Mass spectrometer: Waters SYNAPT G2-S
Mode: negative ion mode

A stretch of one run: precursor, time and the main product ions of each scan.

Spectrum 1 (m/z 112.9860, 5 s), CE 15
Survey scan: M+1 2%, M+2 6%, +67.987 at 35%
mass_to_charge = [56.457]
y = [100]

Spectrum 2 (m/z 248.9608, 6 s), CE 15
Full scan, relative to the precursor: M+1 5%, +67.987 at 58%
mass_to_charge = [112.985,116.926,136.921,152.016,153.150,161.926,166.868,183.869,230.849]
y = [100,39,95,62,76,52,40,36,45]

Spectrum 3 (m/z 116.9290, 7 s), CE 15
mass_to_charge = [100.925,116.930]
y = [51,100]

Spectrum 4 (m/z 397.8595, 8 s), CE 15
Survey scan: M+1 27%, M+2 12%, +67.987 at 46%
mass_to_charge = [82.093,104.927,132.908,155.857,176.902,176.926,178.917,187.007,212.953,227.855,261.850]
y = [71,100,63,83,68,51,71,49,37,46,71]

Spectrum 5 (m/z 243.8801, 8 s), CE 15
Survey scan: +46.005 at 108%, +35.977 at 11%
mass_to_charge = [130.966,147.890,185.883,207.855,210.863,225.868]
y = [31,57,31,31,43,100]

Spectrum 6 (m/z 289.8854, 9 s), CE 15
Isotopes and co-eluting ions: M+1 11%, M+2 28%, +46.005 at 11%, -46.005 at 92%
mass_to_charge = [117.935,149.939,165.902,207.859,208.867,209.868,227.846,229.877,245.867]
y = [28,22,30,94,100,30,99,36,29]

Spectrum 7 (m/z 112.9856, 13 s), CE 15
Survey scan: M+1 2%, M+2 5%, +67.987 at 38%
mass_to_charge = [99.923]
y = [100]

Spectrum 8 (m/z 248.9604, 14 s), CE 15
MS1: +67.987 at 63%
mass_to_charge = [116.931,136.924,155.990,229.844]
y = [79,74,100,35]

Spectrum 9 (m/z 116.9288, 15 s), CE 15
mass_to_charge = [99.926]
y = [100]

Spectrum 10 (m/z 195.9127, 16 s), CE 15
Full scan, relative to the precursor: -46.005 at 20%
mass_to_charge = [151.979]
y = [100]

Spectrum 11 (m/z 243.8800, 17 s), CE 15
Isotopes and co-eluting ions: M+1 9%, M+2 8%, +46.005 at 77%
mass_to_charge = [78.657,127.066,163.696,207.861]
y = [50,97,56,100]

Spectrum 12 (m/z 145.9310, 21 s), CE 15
mass_to_charge = [66.079]
y = [100]
